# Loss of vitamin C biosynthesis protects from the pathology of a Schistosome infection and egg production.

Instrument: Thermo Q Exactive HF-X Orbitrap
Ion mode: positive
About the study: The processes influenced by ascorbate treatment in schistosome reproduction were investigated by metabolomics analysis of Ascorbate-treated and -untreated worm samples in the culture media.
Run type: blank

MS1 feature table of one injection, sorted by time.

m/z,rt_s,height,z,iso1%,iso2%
219.097,515,2.8e5,-,-,-
249.107,515,1.5e5,-,-,-
194.154,515,7.9e4,-,-,-
148.096,515,6.8e4,-,-,-
166.107,515,5.2e4,-,-,-
346.019,515,4.7e4,-,-,-
178.086,515,4.1e4,-,-,-
217.081,516,8.8e4,-,-,-
82.052,516,6.5e4,-,-,-
320.872,516,4.6e4,-,-,-
357.007,516,4.1e4,-,-,-
357.066,516,3.6e4,-,-,-
212.100,517,1.0e5,-,-,-
157.133,517,4.4e4,-,-,-
245.076,518,5.5e4,-,-,-
212.152,518,5.2e4,-,-,-
310.112,518,4.2e4,-,-,-
124.087,519,3.5e5,-,-,-
262.139,519,9.1e4,-,-,-
118.065,519,8.1e4,-,-,-
183.061,519,5.8e4,-,-,-
70.066,519,4.3e4,-,-,-
167.033,519,4.0e4,-,-,-
235.092,520,2.3e5,-,-,-
160.901,520,1.6e5,-,-,-
204.134,520,8.5e4,-,-,-
248.953,520,7.1e4,-,-,-
154.005,520,4.8e4,-,-,-
276.118,522,2.6e5,-,-,-
527.157,522,2.4e5,1,28,-
78.956,522,2.1e5,-,-,-
226.971,522,1.5e5,-,-,-
212.101,522,1.3e5,-,-,-
522.201,522,1.1e5,-,-,-
284.084,522,8.9e4,-,-,-
213.122,522,7.4e4,-,-,-
232.979,522,7.2e4,-,-,-
258.108,522,6.2e4,-,-,-
252.024,522,4.1e4,-,-,-
150.026,522,3.8e4,-,-,-
347.334,522,3.7e4,-,-,-
210.997,523,3.1e5,-,-,-
262.103,523,2.1e5,-,-,-
94.929,523,8.8e4,-,-,-
298.100,523,4.5e4,-,-,-
300.058,523,4.2e4,-,-,-
252.048,524,4.0e4,-,-,-
264.927,524,3.8e4,-,-,-
276.154,525,8.7e4,-,-,-
136.061,526,7.9e5,-,-,-
124.087,527,3.9e5,-,-,-
242.076,527,2.8e5,-,-,-
304.160,527,1.1e5,-,-,-
383.216,527,8.2e4,-,-,-
190.071,527,5.1e4,-,-,-
193.001,527,5.0e4,-,-,-
188.092,527,4.4e4,-,-,-
540.328,527,4.3e4,-,-,-
157.133,527,4.2e4,-,-,-
604.351,527,3.6e4,-,-,-
171.112,529,1.5e6,-,-,-
232.140,529,2.2e5,-,-,-
170.092,529,1.9e5,-,-,-
127.123,529,1.8e5,-,-,-
152.047,529,1.7e5,-,-,-
458.345,529,1.1e5,-,-,-
194.153,529,1.1e5,-,-,-
213.123,529,8.4e4,-,-,-
212.089,529,8.3e4,-,-,-
212.039,529,6.5e4,-,-,-
208.117,529,6.5e4,-,-,-
372.103,529,5.5e4,-,-,-
165.113,529,5.2e4,-,-,-
271.103,529,5.1e4,-,-,-
93.045,529,5.1e4,-,-,-
430.242,529,5.0e4,-,-,-
139.123,529,4.9e4,-,-,-
105.070,529,4.4e4,-,-,-
227.060,529,4.4e4,-,-,-
136.075,529,4.3e4,-,-,-
213.094,529,4.1e4,-,-,-
433.330,529,4.0e4,-,-,-
300.201,529,3.8e4,-,-,-
206.128,529,3.8e4,-,-,-
160.096,529,3.6e4,-,-,-
195.122,530,6.0e4,-,-,-
156.113,530,5.2e4,-,-,-
346.009,530,4.3e4,-,-,-
376.170,531,7.1e4,-,-,-
584.354,531,3.9e4,-,-,-
278.902,531,3.7e4,-,-,-
222.000,532,5.4e4,-,-,-
74.061,532,5.3e4,-,-,-
144.047,533,9.3e4,-,-,-
156.081,533,4.8e4,-,-,-
115.050,533,4.4e4,-,-,-
190.049,533,4.2e4,-,-,-
260.906,533,3.7e4,-,-,-
226.143,533,3.6e4,-,-,-
122.057,534,3.6e4,-,-,-
304.899,535,5.8e4,-,-,-
212.153,535,4.9e4,-,-,-
82.945,535,3.8e4,-,-,-
230.247,535,3.7e4,-,-,-
257.074,535,3.5e4,-,-,-
128.953,537,3.8e5,-,-,-
355.010,537,1.2e5,-,-,-
398.849,537,4.1e4,-,-,-
357.007,538,7.0e4,-,-,-
359.006,538,5.9e4,-,-,-
144.102,538,3.9e4,-,-,-
225.416,539,6.7e4,-,-,-
266.114,539,6.4e4,-,-,-
244.932,539,5.4e4,-,-,-
166.097,539,5.2e4,-,-,-
136.096,539,5.2e4,-,-,-
337.170,539,4.6e4,-,-,-
386.152,539,3.9e4,-,-,-
212.089,540,6.9e4,-,-,-
156.072,540,4.5e4,-,-,-
226.154,541,5.7e5,1,11,-
212.101,541,9.0e4,-,-,-
209.128,541,8.2e4,-,-,-
111.074,541,6.4e4,-,-,-
134.117,541,6.3e4,-,-,-
376.145,541,6.2e4,-,-,-
465.143,541,5.1e4,-,-,-
299.061,541,4.2e4,-,-,-
357.066,541,3.8e4,-,-,-
562.341,541,3.7e4,2,70,-
359.027,541,3.6e4,-,-,-
371.996,541,3.6e4,-,-,-
265.111,542,4.7e5,-,-,-
350.014,542,1.2e5,-,-,-
349.017,542,6.7e4,-,-,-
157.073,542,5.5e4,-,-,-
560.325,542,3.6e4,-,-,-
699.254,544,4.1e4,-,-,-
151.086,544,3.7e4,-,-,-
689.209,545,4.3e4,-,-,-
170.096,546,4.9e4,-,-,-
236.898,546,3.9e4,-,-,-
97.065,547,3.8e4,-,-,-
153.064,547,3.7e4,-,-,-
180.903,548,1.2e5,-,-,-
278.880,548,5.1e4,-,-,-
772.271,548,3.7e4,-,-,-
124.087,549,2.5e5,-,-,-
158.922,549,1.7e5,-,-,-
291.129,549,9.6e4,-,-,-
155.154,549,5.5e4,-,-,-
262.906,549,5.1e4,-,-,-
142.948,551,3.3e5,-,-,-
164.930,551,1.3e5,-,-,-
126.091,551,3.5e4,-,-,-
156.080,552,5.1e4,-,-,-
100.039,552,4.1e4,-,-,-
122.096,552,3.9e4,-,-,-
174.895,552,3.8e4,-,-,-
126.055,553,1.7e5,-,-,-
196.877,553,5.9e4,-,-,-
156.080,553,5.6e4,-,-,-
452.320,553,5.1e4,-,-,-
433.330,553,3.6e4,-,-,-
165.113,553,3.6e4,-,-,-
104.992,554,9.8e4,-,-,-
118.110,554,7.7e4,-,-,-
166.107,554,4.6e4,-,-,-
448.116,554,3.9e4,-,-,-
83.062,554,3.9e4,-,-,-
428.035,555,4.2e4,-,-,-
156.073,556,5.6e4,-,-,-
161.092,556,3.8e4,-,-,-
114.074,556,3.6e4,-,-,-
220.925,558,8.0e4,-,-,-
225.415,558,4.5e4,-,-,-
156.041,560,5.4e4,-,-,-
85.076,560,4.7e4,-,-,-
195.122,561,6.2e4,-,-,-
156.080,561,4.9e4,-,-,-
178.086,561,4.0e4,-,-,-
624.234,561,3.5e4,-,-,-
131.118,562,1.1e6,-,-,-
136.061,562,1.0e6,-,-,-
124.087,562,2.4e5,-,-,-
126.066,562,4.3e4,-,-,-
260.906,562,3.7e4,-,-,-
119.126,562,3.6e4,-,-,-
116.070,563,1.1e6,-,-,-
76.076,563,1.1e5,-,-,-
212.089,566,4.1e4,-,-,-
153.066,566,4.0e4,-,-,-
70.066,566,3.8e4,-,-,-
174.112,566,3.6e4,-,-,-
375.936,566,3.6e4,-,-,-
328.160,567,4.0e4,-,-,-
156.082,568,4.1e4,-,-,-
171.149,569,1.5e6,-,-,-
90.055,570,6.9e5,-,-,-
104.070,572,1.5e6,-,-,-
376.170,572,3.9e4,-,-,-
118.084,577,9.9e4,-,-,-
319.222,577,9.7e4,-,-,-
201.983,577,4.7e4,-,-,-
156.080,579,4.5e4,-,-,-
211.107,579,3.9e4,-,-,-
110.071,581,1.2e6,-,-,-
127.123,587,7.0e4,-,-,-
140.068,591,3.8e4,-,-,-
98.071,593,4.2e4,-,-,-
118.084,595,7.5e4,-,-,-
212.139,596,4.0e4,-,-,-
195.122,597,6.2e4,-,-,-
156.080,598,3.5e4,-,-,-
175.144,600,7.3e4,-,-,-
377.129,600,4.6e4,-,-,-
459.350,600,4.0e4,-,-,-
171.112,607,6.5e5,-,-,-
76.076,608,8.0e5,-,-,-
195.122,611,7.2e4,-,-,-
420.317,611,5.3e4,-,-,-
182.081,611,5.2e4,-,-,-
166.107,611,5.1e4,-,-,-
226.143,611,3.8e4,-,-,-
224.063,611,3.6e4,-,-,-
146.081,612,1.4e5,-,-,-
213.123,612,8.9e4,-,-,-
93.045,612,7.7e4,-,-,-
145.097,612,7.3e4,-,-,-
149.070,612,6.3e4,-,-,-
347.334,612,5.4e4,-,-,-
108.044,612,4.3e4,-,-,-
397.294,612,4.3e4,-,-,-
156.041,612,3.7e4,-,-,-
182.190,614,4.6e4,-,-,-
171.112,615,1.3e6,-,-,-
76.076,615,1.2e6,-,-,-
196.868,615,1.3e5,-,-,-
156.080,615,7.3e4,-,-,-
372.102,615,7.0e4,-,-,-
322.077,615,5.5e4,-,-,-
154.087,615,4.8e4,-,-,-
212.139,615,4.5e4,-,-,-
415.323,615,3.8e4,-,-,-
104.107,616,4.6e5,-,-,-
124.039,616,1.2e5,-,-,-
272.017,616,4.8e4,-,-,-
316.082,616,4.8e4,-,-,-
142.086,616,4.1e4,-,-,-
206.066,616,3.9e4,-,-,-
356.070,616,3.9e4,-,-,-
111.091,617,4.3e5,-,-,-
87.092,617,3.2e5,-,-,-
147.076,617,2.8e5,-,-,-
130.049,617,2.6e5,-,-,-
138.054,617,2.4e5,-,-,-
293.097,617,1.5e5,-,-,-
127.050,617,1.5e5,-,-,-
239.105,617,1.4e5,-,-,-
110.060,617,1.2e5,-,-,-
139.050,617,1.1e5,-,-,-
141.065,617,1.1e5,-,-,-
162.076,617,1.0e5,-,-,-
153.065,617,9.5e4,-,-,-
132.076,617,9.0e4,-,-,-
173.092,617,6.9e4,-,-,-
156.073,617,6.4e4,-,-,-
85.076,617,6.0e4,-,-,-
99.091,617,5.7e4,-,-,-
117.074,617,5.4e4,-,-,-
170.095,617,5.1e4,-,-,-
140.081,617,4.8e4,-,-,-
448.117,617,4.7e4,-,-,-
297.159,617,4.0e4,-,-,-
119.126,617,3.8e4,-,-,-
562.341,617,3.8e4,-,-,-
125.071,618,4.6e5,-,-,-
146.980,618,2.4e5,-,-,-
152.070,618,6.1e4,-,-,-
116.107,618,5.6e4,-,-,-
263.204,618,4.7e4,-,-,-
634.450,618,4.4e4,-,-,-
83.074,618,3.9e4,-,-,-
375.936,619,5.6e4,-,-,-
624.234,619,4.1e4,-,-,-
300.470,619,3.9e4,-,-,-
136.061,621,1.3e6,-,-,-
76.076,621,7.8e5,-,-,-
124.087,621,3.6e5,-,-,-
92.070,621,1.1e5,-,-,-
122.078,621,8.1e4,-,-,-
405.198,621,7.0e4,-,-,-
236.149,621,6.5e4,-,-,-
199.001,621,6.1e4,-,-,-
122.056,621,5.7e4,-,-,-
388.253,621,5.4e4,-,-,-
540.329,621,5.3e4,-,-,-
94.045,621,5.2e4,-,-,-
430.242,621,5.2e4,-,-,-
421.172,621,4.2e4,-,-,-
90.055,622,7.1e5,-,-,-
167.081,622,6.7e4,-,-,-
157.073,622,5.7e4,-,-,-
144.102,622,5.0e4,-,-,-
230.139,623,1.4e5,-,-,-
628.380,623,4.3e4,-,-,-
187.107,623,3.9e4,-,-,-
699.253,623,3.7e4,-,-,-
171.112,624,1.4e6,-,-,-
203.150,624,1.0e6,1,7,4
144.982,624,7.0e5,-,-,-
114.066,624,1.1e5,-,-,-
155.081,624,8.0e4,-,-,-
156.080,624,7.8e4,-,-,-
118.065,624,7.5e4,-,-,-
154.044,624,7.3e4,-,-,-
164.091,624,6.1e4,-,-,-
212.152,624,5.9e4,-,-,-
160.096,624,5.0e4,-,-,-
122.106,624,4.8e4,-,-,-
315.079,625,1.0e6,1,7,-
277.102,625,7.3e5,1,8,-
194.117,625,3.6e5,-,-,-
164.128,625,3.0e5,-,-,-
259.092,625,2.4e5,-,-,-
262.201,625,2.3e5,-,-,-
170.092,625,1.9e5,-,-,-
247.166,625,1.8e5,-,-,-
87.055,625,7.3e4,-,-,-
190.107,625,7.0e4,-,-,-
270.147,625,7.0e4,-,-,-
299.084,625,6.4e4,-,-,-
166.051,625,5.2e4,-,-,-
129.070,625,5.0e4,-,-,-
299.061,625,4.7e4,-,-,-
194.102,625,4.7e4,-,-,-
333.168,625,4.2e4,-,-,-
374.902,625,3.6e4,-,-,-
241.081,625,3.6e4,-,-,-
180.894,626,2.6e5,-,-,-
212.100,626,1.4e5,-,-,-
183.965,626,1.3e5,-,-,-
284.869,626,5.8e4,-,-,-
164.920,628,2.5e5,-,-,-
316.816,628,6.0e4,-,-,-
344.227,628,5.6e4,-,-,-
194.084,628,5.6e4,-,-,-
117.066,628,5.5e4,-,-,-
264.883,628,4.6e4,-,-,-
157.133,628,4.6e4,-,-,-
354.025,628,4.6e4,-,-,-
358.871,628,4.3e4,-,-,-
278.861,629,5.6e5,-,-,-
160.060,629,3.0e5,-,-,-
294.835,629,1.8e5,-,-,-
310.200,629,1.5e5,-,-,-
132.065,629,1.3e5,-,-,-
382.836,629,1.3e5,-,-,-
225.411,629,8.5e4,-,-,-
308.090,629,7.7e4,-,-,-
257.932,629,7.2e4,-,-,-
157.097,629,7.1e4,-,-,-
213.094,629,5.9e4,-,-,-
170.117,629,4.8e4,-,-,-
206.128,629,4.7e4,-,-,-
211.107,629,4.5e4,-,-,-
168.068,629,3.8e4,-,-,-
142.938,630,7.7e5,-,-,-
158.912,630,5.5e5,-,-,-
262.887,630,4.9e5,-,-,-
149.023,630,4.6e5,1,8,-
91.054,630,4.3e5,-,-,-
398.809,630,2.3e5,-,-,-
226.179,630,1.8e5,-,-,-
208.169,630,1.6e5,-,-,-
414.784,630,1.4e5,-,-,-
95.085,630,1.1e5,-,-,-
148.096,630,9.1e4,-,-,-
284.221,630,9.0e4,-,-,-
200.128,630,8.6e4,-,-,-
279.092,630,8.4e4,-,-,-
239.138,630,6.5e4,-,-,-
137.071,630,6.5e4,-,-,-
100.039,630,5.9e4,-,-,-
534.733,630,5.8e4,-,-,-
420.791,630,5.5e4,-,-,-
473.974,630,5.3e4,-,-,-
316.211,630,5.2e4,-,-,-
169.097,630,5.2e4,-,-,-
166.097,630,4.9e4,-,-,-
280.858,630,4.9e4,-,-,-
165.065,630,4.1e4,-,-,-
663.451,630,3.7e4,-,-,-
436.765,630,3.6e4,-,-,-
148.039,630,3.6e4,-,-,-
263.087,631,1.7e5,-,-,-
174.886,631,1.4e5,-,-,-
212.101,631,1.3e5,-,-,-
300.843,631,9.1e4,-,-,-
257.149,631,8.3e4,-,-,-
